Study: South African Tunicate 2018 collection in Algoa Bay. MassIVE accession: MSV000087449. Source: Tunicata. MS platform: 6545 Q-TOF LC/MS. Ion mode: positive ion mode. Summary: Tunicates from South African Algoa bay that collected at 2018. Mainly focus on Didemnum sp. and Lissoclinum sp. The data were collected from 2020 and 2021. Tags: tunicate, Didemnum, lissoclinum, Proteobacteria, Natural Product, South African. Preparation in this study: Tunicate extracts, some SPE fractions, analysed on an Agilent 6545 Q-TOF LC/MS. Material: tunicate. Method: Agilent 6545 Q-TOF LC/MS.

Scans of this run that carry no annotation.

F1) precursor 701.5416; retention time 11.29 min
701.540,100 / 150.063,20 / 389.275,10 / 493.383,10 / 658.551,6
643.499,6

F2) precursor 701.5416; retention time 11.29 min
701.535,100 / 389.277,70 / 398.302,44 / 433.269,33 / 71.085,24
206.108,23 / 687.586,23 / 322.200,23 / 642.585,18 / 197.095,18

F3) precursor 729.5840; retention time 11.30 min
729.578,100 / 475.244,30 / 700.574,20 / 472.400,20 / 524.348,10
243.137,9

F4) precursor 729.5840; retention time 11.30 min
729.576,100 / 87.099,63 / 135.079,44 / 313.252,41 / 463.275,35
447.297,34 / 712.584,32 / 623.502,26 / 674.535,25 / 184.072,13

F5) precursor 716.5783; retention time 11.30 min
716.574,100 / 618.505,41 / 406.350,16 / 698.679,13 / 251.131,11
466.372,8 / 615.499,7 / 586.250,7 / 686.570,5 / 615.533,4

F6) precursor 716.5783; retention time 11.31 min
565.463,100 / 716.573,86 / 535.445,56 / 185.131,51 / 227.088,45
555.430,40 / 564.472,31 / 684.480,30 / 600.498,19 / 253.106,18

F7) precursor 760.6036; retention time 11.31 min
760.608,100 / 644.519,14 / 674.522,13 / 575.405,12 / 477.284,10
700.971,7 / 634.557,7 / 450.987,7 / 730.561,6 / 758.482,3

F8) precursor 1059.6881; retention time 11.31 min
1059.682,100 / 844.546,57 / 315.119,46 / 1024.664,40 / 1045.628,38
650.486,33 / 757.489,30 / 109.066,29 / 734.444,27 / 1016.632,27

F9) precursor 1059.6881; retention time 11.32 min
395.183,100 / 669.508,70 / 958.682,60 / 117.068,57 / 405.179,56
535.278,54 / 329.175,51 / 445.212,46 / 475.163,44 / 751.426,42

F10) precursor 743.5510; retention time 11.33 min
743.551,100 / 687.550,39 / 426.349,28 / 274.213,25 / 632.145,15
641.476,11 / 431.292,8 / 398.282,4

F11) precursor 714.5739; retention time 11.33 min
714.568,100 / 495.440,55 / 460.370,30 / 600.488,30 / 684.551,29
700.117,26 / 696.553,25 / 317.214,9

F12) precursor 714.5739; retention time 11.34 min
565.463,100 / 564.456,77 / 475.390,55 / 618.496,44 / 224.056,42
600.491,41 / 601.496,32 / 347.216,29 / 104.106,23 / 714.568,21

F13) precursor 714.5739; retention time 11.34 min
57.068,100 / 600.497,88 / 151.112,55 / 460.364,51 / 646.538,38
447.283,37 / 698.572,35 / 619.502,14 / 618.495,7 / 600.564,2

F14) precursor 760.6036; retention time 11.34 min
760.607,100 / 578.472,31 / 144.984,23 / 138.024,21 / 512.397,20
645.513,17 / 171.058,16 / 507.415,13 / 215.048,9 / 521.454,8

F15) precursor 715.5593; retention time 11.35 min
600.497,100 / 461.317,86 / 463.298,37 / 357.257,30 / 403.266,30
535.414,29

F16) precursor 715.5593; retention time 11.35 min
715.554,100 / 58.074,81 / 600.494,57 / 379.272,52 / 564.463,52
619.505,33 / 602.499,27 / 518.413,26 / 405.215,24 / 184.077,23

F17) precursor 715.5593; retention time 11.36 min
600.494,100 / 145.101,25 / 701.597,24 / 373.283,16 / 602.507,12
684.553,8 / 398.298,5

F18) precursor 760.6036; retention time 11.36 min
760.606,100 / 715.509,16 / 242.049,5 / 644.533,5

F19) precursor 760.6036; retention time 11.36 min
760.609,100 / 248.166,28 / 612.486,27 / 576.430,26 / 644.521,19
216.085,19 / 520.439,19 / 256.120,18 / 645.513,17 / 603.472,17

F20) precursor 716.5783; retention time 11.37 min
716.573,100 / 207.138,25 / 241.117,18 / 601.816,9 / 600.487,7
685.550,6 / 630.513,3 / 559.405,2 / 207.168,1

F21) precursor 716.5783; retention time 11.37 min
601.493,100 / 459.334,82 / 633.467,81 / 716.574,53 / 292.226,43
433.306,43 / 312.120,42 / 646.549,34 / 389.228,29 / 560.473,24

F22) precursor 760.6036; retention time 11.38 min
760.606,100 / 535.432,16 / 630.504,10 / 150.066,6 / 534.482,4
731.536,3 / 729.585,2 / 645.990,2 / 403.243,2

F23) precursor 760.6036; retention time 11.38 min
760.609,100 / 574.373,28 / 728.572,21 / 422.258,16 / 399.245,15
659.476,14 / 483.384,12 / 697.526,12 / 673.498,12 / 349.197,11

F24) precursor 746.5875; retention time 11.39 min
746.586,100 / 703.632,61 / 407.365,33 / 606.491,32 / 714.552,25
695.426,23 / 435.323,22 / 320.825,6

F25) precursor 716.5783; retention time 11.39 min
716.575,100 / 534.451,37 / 701.582,30 / 561.360,25 / 263.160,21
630.216,7 / 628.534,6 / 449.297,3

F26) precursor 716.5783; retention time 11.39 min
716.578,100 / 601.499,67 / 348.245,62 / 378.329,52 / 600.488,47
209.089,43 / 67.055,38 / 687.515,29 / 673.499,23 / 687.436,22

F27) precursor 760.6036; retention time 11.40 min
760.604,100 / 207.177,12 / 644.516,8 / 726.594,7 / 728.571,6
451.278,5 / 434.268,4 / 383.198,4 / 643.511,2 / 675.431,2

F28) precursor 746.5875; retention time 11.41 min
746.588,100 / 506.411,41 / 184.072,40 / 356.287,9 / 660.449,8
614.525,6 / 713.418,6

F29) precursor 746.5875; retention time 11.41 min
746.592,100 / 691.030,53 / 143.115,45 / 630.504,40 / 407.277,33
464.342,19 / 732.573,19 / 147.117,16 / 458.285,15 / 677.487,13

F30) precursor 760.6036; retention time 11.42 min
760.607,100 / 723.547,15 / 620.510,10 / 250.151,6 / 713.545,4
498.233,4 / 758.709,3 / 435.862,3 / 676.514,3 / 574.437,3
